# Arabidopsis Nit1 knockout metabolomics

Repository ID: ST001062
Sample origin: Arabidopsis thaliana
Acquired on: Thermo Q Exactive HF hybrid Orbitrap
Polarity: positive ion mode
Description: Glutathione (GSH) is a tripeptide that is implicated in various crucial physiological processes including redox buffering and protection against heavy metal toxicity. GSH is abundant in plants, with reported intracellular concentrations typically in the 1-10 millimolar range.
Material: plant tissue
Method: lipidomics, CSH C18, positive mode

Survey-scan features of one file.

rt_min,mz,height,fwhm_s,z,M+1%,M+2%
5.29,945.4779,3.6e5,2,-,-,-
5.30,580.4943,3.7e6,3,1,36,6
5.30,392.7785,3.1e6,3,2,51,-
5.30,704.5234,1.9e6,3,1,45,-
5.30,759.5752,1.1e6,5,-,-,-
5.30,794.5700,8.2e5,3,1,45,-
5.30,690.5089,7.7e5,5,1,47,-
5.30,800.6557,6.5e5,7,-,-,-
5.30,975.5095,6.0e5,3,1,76,55
5.30,791.5395,5.5e5,1,-,-,-
5.30,797.5199,5.4e5,5,1,27,-
5.30,575.5048,5.2e5,3,1,52,-
5.30,747.6101,4.5e5,6,-,-,-
5.30,304.2116,4.4e5,5,-,-,-
5.30,603.5353,4.1e5,2,-,-,-
5.30,601.4255,4.1e5,3,-,-,-
5.30,695.4650,3.7e5,2,-,-,-
5.30,740.5228,3.3e5,2,-,-,-
5.30,888.5038,1.0e6,3,-,-,-
5.30,585.4506,1.0e6,3,1,39,-
5.30,714.5073,8.2e5,3,1,44,-
5.30,569.4355,4.1e5,4,-,-,-
5.30,738.5080,3.9e5,4,-,-,-
5.31,812.6180,1.2e6,3,1,51,30
5.31,601.5191,8.8e5,3,1,54,-
5.31,185.8874,4.3e5,2,-,-,-
5.32,785.5951,2.5e6,4,-,-,-
5.32,756.5544,2.2e6,4,1,44,-
5.32,887.5679,1.7e6,4,1,60,18
5.32,185.6314,1.6e6,3,-,-,-
5.32,751.5340,1.4e6,6,1,40,-
5.32,888.6331,1.2e6,3,1,49,-
5.32,185.6368,9.8e5,3,-,-,-
5.32,903.5654,9.3e5,8,1,60,-
5.32,746.5782,8.8e5,4,1,55,-
5.32,583.4159,7.8e5,5,1,38,-
5.32,765.6180,7.5e5,6,1,68,-
5.32,185.8822,6.7e5,2,-,-,-
5.32,745.5934,4.1e5,9,-,-,-
5.32,390.7470,3.5e5,2,-,-,-
5.32,712.4933,3.3e5,4,-,-,-
5.33,611.4651,1.4e6,4,1,40,-
5.33,911.4891,7.8e5,3,1,71,51
5.33,867.5432,3.9e5,2,1,60,-
5.33,279.1529,5.6e5,5,-,-,-
5.34,324.2174,4.2e6,10,1,20,-
5.34,786.6011,2.1e6,3,1,39,-
5.34,786.5049,1.1e6,3,1,40,-
5.34,436.3427,1.1e6,8,-,-,-
5.34,406.7943,7.4e5,4,2,57,-
5.34,812.5811,6.6e5,4,1,45,-
5.34,605.5509,5.8e5,3,1,46,-
5.34,551.4259,5.8e5,6,-,-,-
5.34,933.5749,5.6e5,4,1,52,-
5.34,820.5846,5.0e5,3,-,-,-
5.34,605.5157,4.4e5,3,-,-,-
5.34,866.5901,3.5e5,6,-,-,-
5.34,214.0710,3.4e5,5,-,-,-
5.35,445.3683,9.8e5,4,1,36,-
5.37,214.0804,1.3e6,5,-,-,-
5.37,281.1656,6.3e5,15,-,-,-
5.37,214.1057,5.4e5,8,-,-,-
5.37,413.2669,9.2e5,6,1,26,-
5.38,301.1414,3.5e6,7,1,17,-
5.38,567.4209,1.9e6,3,-,-,-
5.38,131.1626,1.5e6,9,-,-,-
5.38,551.5044,6.0e5,4,1,29,-
5.38,951.6011,4.2e5,3,1,54,-
5.38,437.3465,3.3e5,4,-,-,-
5.39,740.5483,7.0e5,3,1,55,-
5.39,484.4520,3.8e5,3,-,-,-
5.39,815.5660,2.1e6,3,1,47,16
5.39,214.1020,1.1e6,9,-,-,-
5.39,160.0230,5.1e5,7,-,-,-
5.40,522.5981,3.3e6,3,1,39,9
5.40,653.4555,1.6e6,2,1,41,-
5.40,659.5369,1.2e6,2,-,-,-
5.40,568.4242,8.8e5,3,-,-,-
5.41,615.4995,3.2e6,3,1,35,6
5.41,810.6095,2.1e6,3,1,45,-
5.41,158.1285,8.7e5,3,-,-,-
5.41,478.3902,6.7e5,9,-,-,-
5.41,783.0701,5.7e5,2,-,-,-
5.41,335.2588,5.6e5,3,-,-,-
5.41,158.1326,5.5e5,3,-,-,-
5.41,158.3794,4.1e5,2,-,-,-
5.41,538.5205,3.9e5,4,-,-,-
5.41,850.5559,3.6e5,2,-,-,-
5.41,192.1387,3.4e5,4,-,-,-
5.42,784.5444,2.3e6,3,1,50,13
5.42,788.6261,2.0e6,3,1,47,14
5.42,773.5321,1.5e6,6,1,46,-
5.42,772.0777,6.2e5,4,-,-,-
5.42,597.4891,5.5e5,2,1,36,-
5.42,626.5736,3.5e5,2,-,-,-
5.42,931.5604,5.9e5,3,1,58,-
5.42,760.9628,4.2e5,3,-,-,-
5.43,190.3937,3.1e6,4,-,-,-
5.43,190.3993,1.9e6,4,-,-,-
5.43,184.0736,1.3e6,3,-,-,-
